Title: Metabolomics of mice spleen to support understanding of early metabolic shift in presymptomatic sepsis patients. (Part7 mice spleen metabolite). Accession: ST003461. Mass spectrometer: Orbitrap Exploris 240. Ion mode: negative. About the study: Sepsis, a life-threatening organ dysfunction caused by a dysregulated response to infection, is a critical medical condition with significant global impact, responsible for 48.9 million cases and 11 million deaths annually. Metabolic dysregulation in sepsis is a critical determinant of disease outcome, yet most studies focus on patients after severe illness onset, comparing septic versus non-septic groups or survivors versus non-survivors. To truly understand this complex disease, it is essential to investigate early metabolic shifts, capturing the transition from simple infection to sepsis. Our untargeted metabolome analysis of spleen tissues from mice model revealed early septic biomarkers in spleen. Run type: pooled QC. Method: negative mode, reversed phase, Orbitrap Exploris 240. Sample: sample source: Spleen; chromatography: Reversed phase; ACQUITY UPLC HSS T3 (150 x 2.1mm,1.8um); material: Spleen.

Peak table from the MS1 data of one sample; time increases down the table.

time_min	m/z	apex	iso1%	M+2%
6.52	423.219	5.7e4	-	-
6.52	476.050	5.7e4	-	-
6.53	377.133	4.7e5	15	-
6.53	559.260	4.3e5	-	-
6.53	353.036	2.0e5	-	-
6.53	443.251	1.4e5	-	-
6.53	404.068	1.4e5	-	-
6.53	651.303	1.3e5	59	-
6.53	608.367	1.2e5	-	-
6.53	431.053	1.2e5	-	-
6.53	878.118	1.1e5	162	-
6.53	348.118	8.6e4	-	-
6.53	414.186	7.8e4	-	-
6.53	723.333	6.5e4	-	-
6.53	414.236	5.9e4	-	-
6.54	916.461	2.8e5	143	-
6.54	362.172	1.8e5	-	-
6.54	440.035	1.7e5	-	-
6.54	760.426	1.1e5	50	-
6.54	430.006	8.0e4	-	-
6.54	358.199	7.8e4	-	-
6.54	188.093	7.6e4	-	-
6.55	343.199	2.9e5	17	-
6.55	867.922	9.9e4	84	-
6.55	483.237	7.0e4	-	-
6.56	573.764	1.2e5	-	-
6.56	501.218	6.4e4	-	-
6.58	366.180	1.8e5	-	-
6.58	447.074	1.8e5	-	-
6.58	441.128	1.4e5	-	-
6.58	833.957	1.4e5	80	-
6.58	334.178	1.2e5	-	-
6.58	437.045	1.1e5	-	-
6.58	402.076	8.4e4	-	-
6.58	389.186	5.6e4	-	-
6.59	375.171	3.1e5	-	-
6.59	472.058	2.1e5	-	-
6.59	316.188	2.1e5	-	-
6.59	538.245	2.1e5	56	-
6.59	427.060	1.8e5	-	-
6.59	574.382	1.5e5	-	-
6.59	654.334	1.5e5	68	-
6.59	462.029	1.4e5	-	-
6.59	395.123	1.3e5	-	-
6.59	417.031	1.0e5	-	-
6.59	495.048	8.3e4	-	-
6.60	586.268	4.9e5	-	-
6.60	576.239	3.8e5	-	-
6.60	343.096	3.1e5	-	-
6.60	357.164	2.8e5	-	-
6.60	368.036	2.4e5	-	-
6.60	311.159	2.4e5	-	-
6.60	333.068	1.8e5	-	-
6.60	456.295	1.7e5	-	-
6.60	370.033	1.6e5	-	-
6.60	403.200	1.6e5	23	-
6.60	342.088	1.5e5	-	-
6.60	386.099	1.5e5	-	-
6.60	369.044	1.5e5	-	-
6.60	624.225	1.4e5	-	-
6.60	384.099	1.2e5	-	-
6.60	345.097	1.2e5	-	-
6.60	489.027	1.1e5	-	-
6.60	411.084	1.0e5	-	-
6.60	924.430	9.6e4	-	-
6.60	401.071	9.0e4	-	-
6.60	359.141	8.3e4	-	-
6.60	371.040	7.7e4	-	-
6.60	376.070	7.2e4	-	-
6.60	279.148	6.7e4	-	-
6.60	701.886	6.6e4	-	-
6.60	335.065	6.4e4	-	-
6.60	187.007	6.4e4	-	-
6.60	456.081	6.3e4	-	-
6.61	286.177	4.8e5	21	-
6.61	413.204	3.3e5	19	-
6.61	479.190	2.4e5	23	-
6.61	366.146	2.2e5	-	-
6.61	645.811	1.5e5	101	-
6.61	416.194	1.3e5	-	-
6.61	272.162	1.0e5	-	-
6.61	379.147	8.1e4	-	-
6.61	400.170	7.1e4	-	-
6.61	570.326	7.1e4	-	-
6.61	485.223	7.0e4	-	-
6.62	530.187	4.0e5	27	-
6.62	462.201	1.7e5	-	-
6.62	517.196	1.5e5	-	-
6.62	452.171	1.3e5	-	-
6.62	467.261	1.1e5	-	-
6.62	475.177	1.1e5	-	-
6.62	485.259	9.5e4	-	-
6.62	314.209	9.1e4	-	-
6.62	350.185	6.7e4	-	-
6.62	428.202	6.1e4	-	-
6.62	360.214	6.1e4	-	-
6.63	555.315	1.4e5	25	-
6.63	519.208	1.4e5	-	-
6.63	441.191	9.0e4	-	-
6.63	378.204	7.1e4	-	-
6.64	259.130	3.9e5	-	-
6.64	390.204	2.7e5	17	-
6.64	373.123	1.5e5	-	-
6.65	326.209	4.8e5	18	-
6.65	292.130	2.5e5	-	-
6.65	279.084	2.5e5	-	-
6.65	334.123	2.3e5	18	-
6.65	440.202	1.3e5	-	-
6.65	260.104	8.5e4	-	-
6.65	430.181	7.5e4	-	-
6.66	391.220	3.2e5	17	-
6.66	428.288	2.5e5	-	-
6.66	316.188	1.9e5	-	-
6.66	598.271	1.8e5	-	-
6.66	360.196	1.6e5	-	-
6.66	520.254	1.6e5	-	-
6.66	380.230	1.3e5	-	-
6.66	494.223	1.2e5	-	-
6.66	484.278	1.1e5	-	-
6.66	396.212	1.0e5	-	-
6.66	464.199	9.2e4	-	-
6.66	414.186	9.2e4	-	-
6.66	441.236	9.1e4	-	-
6.66	159.066	8.7e4	-	-
6.66	547.274	8.4e4	-	-
6.66	573.764	7.9e4	-	-
6.66	418.120	7.5e4	-	-
6.66	905.460	7.1e4	-	-
6.66	387.207	6.8e4	-	-
6.66	355.112	6.6e4	-	-
6.66	427.141	6.5e4	-	-
6.67	241.119	2.7e5	-	-
6.67	954.803	2.6e5	142	-
6.67	344.183	9.5e4	-	-
6.67	590.357	7.3e4	-	-
6.68	378.065	4.3e5	17	27
6.68	357.164	1.8e5	-	-
6.68	916.460	1.6e5	133	-
6.68	343.096	1.3e5	-	-
6.68	883.936	1.0e5	112	-
6.68	333.068	8.2e4	-	-
6.70	364.188	3.0e5	18	-
6.70	368.036	9.4e4	-	-
6.70	225.008	8.9e4	-	-
6.70	395.037	8.5e4	-	-
6.70	478.181	7.1e4	-	-
6.70	370.033	6.8e4	-	-
6.70	411.083	6.6e4	-	-
6.71	440.035	4.8e5	20	-
6.71	330.204	3.9e5	-	-
6.71	430.006	2.7e5	-	-
6.71	409.105	2.2e5	-	-
6.71	444.197	2.1e5	-	-
6.71	432.003	1.0e5	-	-
6.71	419.977	9.0e4	-	-
6.71	363.100	8.5e4	-	-
6.72	835.397	7.6e4	-	-
6.73	490.181	1.2e5	-	-
6.73	412.165	7.3e4	-	-
6.73	341.935	7.0e4	-	-
6.73	332.162	5.5e4	-	-
6.74	316.167	3.0e5	-	-
6.74	405.251	3.0e5	25	-
6.74	121.029	1.6e5	-	-
6.74	227.104	7.9e4	-	-
6.74	331.907	6.3e4	-	-
6.74	371.230	5.9e4	-	-
6.75	243.135	2.8e5	-	-
6.75	492.197	1.3e5	-	-
6.75	357.128	1.1e5	-	-
6.75	334.177	1.1e5	-	-
6.75	452.238	9.8e4	-	-
6.75	401.241	8.6e4	-	-
6.75	300.136	7.1e4	-	-
6.75	374.222	6.6e4	-	-
6.75	275.105	6.6e4	-	-
6.76	660.279	2.1e5	41	-
6.76	320.162	1.8e5	-	-
6.76	399.261	1.7e5	23	-
6.76	402.021	1.7e5	35	-
6.76	207.012	7.0e4	-	-
6.77	126.881	2.7e5	-	-
6.77	307.130	1.5e5	-	-
6.77	372.214	9.7e4	-	-
6.78	162.839	3.2e5	-	-
6.78	160.842	2.9e5	-	-
6.78	155.874	1.8e5	-	-
6.78	183.848	1.7e5	-	-
6.78	128.878	1.7e5	-	-
6.78	132.868	1.6e5	-	-
6.78	185.845	1.3e5	-	-
6.78	344.219	1.0e5	-	-
6.78	219.845	9.3e4	-	-
6.78	331.141	8.2e4	-	-
6.78	221.843	5.9e4	-	-
6.80	125.873	4.4e5	-	-
6.80	513.255	3.1e5	23	-
6.80	170.871	2.3e5	-	-
6.80	229.874	1.5e5	-	-
6.80	435.238	1.3e5	-	-
6.80	462.257	1.1e5	-	-
6.80	187.861	9.4e4	-	-
6.80	445.267	7.6e4	-	-
6.80	238.858	6.7e4	-	-
6.80	383.230	6.2e4	-	-
6.80	170.833	5.9e4	-	-
6.80	189.858	5.9e4	-	-
6.80	238.875	5.5e4	-	-
6.81	364.201	1.2e5	-	-
6.81	164.836	1.0e5	-	-
6.81	153.900	8.9e4	-	-
6.82	293.114	2.2e5	-	-
6.82	391.220	9.0e4	-	-
6.82	461.089	8.9e4	-	-
6.82	348.157	6.6e4	-	-
6.82	197.902	6.3e4	-	-
6.83	357.214	1.9e5	19	-
6.83	606.388	1.9e5	-	-
6.84	314.209	4.7e5	-	-
6.84	377.081	4.3e5	17	45
6.84	345.143	4.1e5	-	-
6.84	330.204	3.2e5	-	-
6.84	413.131	2.1e5	-	-
6.84	367.052	2.1e5	-	-
6.84	420.083	1.8e5	-	-
6.84	313.133	1.8e5	-	-
6.84	608.231	1.7e5	-	-
6.84	428.202	1.5e5	-	-
6.84	523.011	1.3e5	-	-
6.84	490.066	1.2e5	-	-
6.84	563.194	1.2e5	-	-
6.84	236.979	1.1e5	-	-
6.84	513.056	1.0e5	-	-
6.84	393.125	9.1e4	-	-
6.84	903.998	8.8e4	-	-
6.84	407.113	8.5e4	-	-
6.84	321.163	8.3e4	-	-
6.84	531.187	7.9e4	-	-
6.84	426.034	7.6e4	-	-
6.84	369.049	7.5e4	-	-
6.84	563.124	7.5e4	-	-
6.84	590.999	6.8e4	-	-
6.84	247.119	5.8e4	-	-
6.84	444.196	5.7e4	-	-
6.85	402.021	4.8e5	33	66
6.85	300.193	3.7e5	18	-
6.85	406.084	2.0e5	-	-
6.85	445.068	1.6e5	-	-
6.85	418.084	1.5e5	-	-
6.85	435.056	1.4e5	25	-
6.85	376.073	1.4e5	-	-
6.85	230.140	1.0e5	-	-
6.85	425.027	9.3e4	-	-
6.85	410.054	9.0e4	-	-
6.85	381.076	8.9e4	-	-
6.85	396.055	8.7e4	-	-
6.85	474.239	7.0e4	-	-
6.85	366.044	6.5e4	-	-
6.85	414.186	6.2e4	-	-
6.86	692.256	4.3e5	33	-
6.86	614.239	3.4e5	38	41
6.86	641.258	3.0e5	34	-
6.86	340.224	2.1e5	15	-
6.86	637.245	2.1e5	44	-
6.86	578.263	1.7e5	-	-
6.86	570.221	1.4e5	-	-
6.86	498.341	1.3e5	-	-
6.86	673.314	1.2e5	73	-
6.86	301.914	1.1e5	-	-
6.86	357.948	1.0e5	-	-
6.86	723.185	7.6e4	-	-
6.86	311.943	7.2e4	-	-
6.86	713.157	6.2e4	-	-
6.87	937.459	2.5e5	62	-
6.89	844.947	8.2e4	-	-
6.89	172.098	7.0e4	-	-
6.90	545.252	4.4e5	33	-
6.90	357.128	2.2e5	-	-
6.90	289.141	2.2e5	-	-
6.90	350.151	2.0e5	-	-
6.90	243.890	1.4e5	-	-
6.90	134.865	1.2e5	-	-
6.90	362.208	1.2e5	-	-
6.90	243.135	1.1e5	-	-
6.90	371.230	7.0e4	-	-
6.91	562.268	3.5e5	31	-
6.91	488.066	8.6e4	-	-
6.91	271.929	6.3e4	-	-
6.92	456.063	2.9e5	29	-
6.92	446.034	1.8e5	-	-
6.92	133.907	6.0e4	-	-
6.92	411.065	5.7e4	-	-
6.92	448.031	5.7e4	-	-
6.92	617.331	5.6e4	-	-
6.93	461.089	1.5e5	-	-
6.93	348.193	1.1e5	-	-
6.93	430.160	1.1e5	-	-
6.93	372.214	1.1e5	-	-
6.93	451.060	9.2e4	-	-
6.93	384.154	8.7e4	-	-
6.94	358.198	9.5e4	-	-
6.94	723.337	9.4e4	49	-
6.94	274.166	6.8e4	-	-
6.94	344.219	6.3e4	-	-
6.95	748.848	3.6e5	75	-
6.95	384.175	2.1e5	-	-
6.95	333.178	1.1e5	-	-
6.95	378.203	6.1e4	-	-
6.96	202.109	1.1e5	-	-
6.96	514.325	7.3e4	-	-
6.97	449.254	3.9e5	26	25
6.97	476.273	3.1e5	-	-
6.97	459.283	2.5e5	-	-
6.97	386.154	2.1e5	-	-
6.97	413.277	1.7e5	-	-
6.97	472.260	1.3e5	-	-
6.97	359.089	1.2e5	-	-
6.97	390.019	7.8e4	-	-
6.97	379.990	7.5e4	-	-
6.98	588.344	3.4e5	38	-
6.98	272.162	2.3e5	-	-
6.98	255.135	5.9e4	-	-
6.99	171.066	3.2e5	9	-
6.99	410.227	2.8e5	25	-
6.99	442.165	2.0e5	22	-
6.99	478.215	1.5e5	-	-
6.99	431.128	1.3e5	-	-
6.99	487.162	1.3e5	-	-
6.99	395.151	1.2e5	-	-
6.99	432.135	1.1e5	-	-
6.99	498.330	1.1e5	-	-
6.99	488.169	1.0e5	-	-
6.99	468.113	1.0e5	-	-
6.99	92.920	9.2e4	-	-
6.99	478.142	8.5e4	-	-
6.99	334.177	8.5e4	-	-
6.99	470.110	8.2e4	-	-
6.99	396.159	7.0e4	-	-
6.99	318.192	6.0e4	-	-
7.01	872.956	3.4e5	101	-
7.01	350.151	2.2e5	-	-
7.01	401.223	2.0e5	21	-
7.01	441.157	1.9e5	-	-
7.01	471.168	1.0e5	-	-
7.01	199.043	9.5e4	-	-
7.01	146.961	8.7e4	-	-
7.01	427.217	8.3e4	-	-
7.01	437.163	7.2e4	-	-
7.01	127.076	6.7e4	-	-
7.01	196.025	6.1e4	-	-
7.02	173.082	4.6e5	8	-
7.02	244.985	2.6e5	-	-
7.02	180.989	1.3e5	-	-
7.02	397.246	5.8e4	-	-
7.03	734.850	1.2e5	96	-
7.03	490.217	6.9e4	-	-
7.03	458.213	6.8e4	-	-
7.03	261.134	6.0e4	-	-
7.04	274.112	2.0e5	12	-
7.04	376.224	1.8e5	24	-
7.04	374.210	7.2e4	-	-
7.04	303.102	6.3e4	-	-
7.05	557.331	1.6e5	35	-
7.05	273.145	6.4e4	-	-
7.05	334.036	5.7e4	-	-
7.06	514.325	7.5e4	-	-
7.07	487.306	7.7e4	-	-
7.08	441.308	2.0e5	-	-
7.08	596.292	1.3e5	29	-
7.08	518.276	8.9e4	-	-
7.08	555.302	8.2e4	-	-
7.08	285.080	7.4e4	-	-
7.08	182.989	7.4e4	-	-
7.08	541.283	6.2e4	-	-
7.10	356.255	1.8e5	21	-
7.10	230.986	1.1e5	-	-
7.10	470.249	8.9e4	-	-
7.10	690.276	8.6e4	36	-
7.10	545.295	7.6e4	-	-
7.10	255.088	6.6e4	-	-
7.11	227.093	2.0e5	-	-
7.11	261.134	1.8e5	-	-
7.11	702.348	1.5e5	-	-
7.11	271.167	1.3e5	-	-
7.12	385.160	6.1e4	-	-
7.13	388.245	6.3e4	-	-
7.14	125.873	4.2e5	-	-
7.14	279.081	8.5e4	-	-
7.16	372.214	2.2e5	-	-
7.16	486.207	1.7e5	-	-
7.17	571.329	3.7e5	-	-
7.17	512.346	3.3e5	-	-
7.17	558.352	3.1e5	32	-
7.17	193.877	1.5e5	-	-
7.18	239.093	2.4e5	-	-
7.18	376.224	1.1e5	-	-
7.18	398.191	7.6e4	-	-
7.19	119.908	1.5e5	-	-
7.19	207.837	1.3e5	-	-
7.19	224.895	1.1e5	-	-
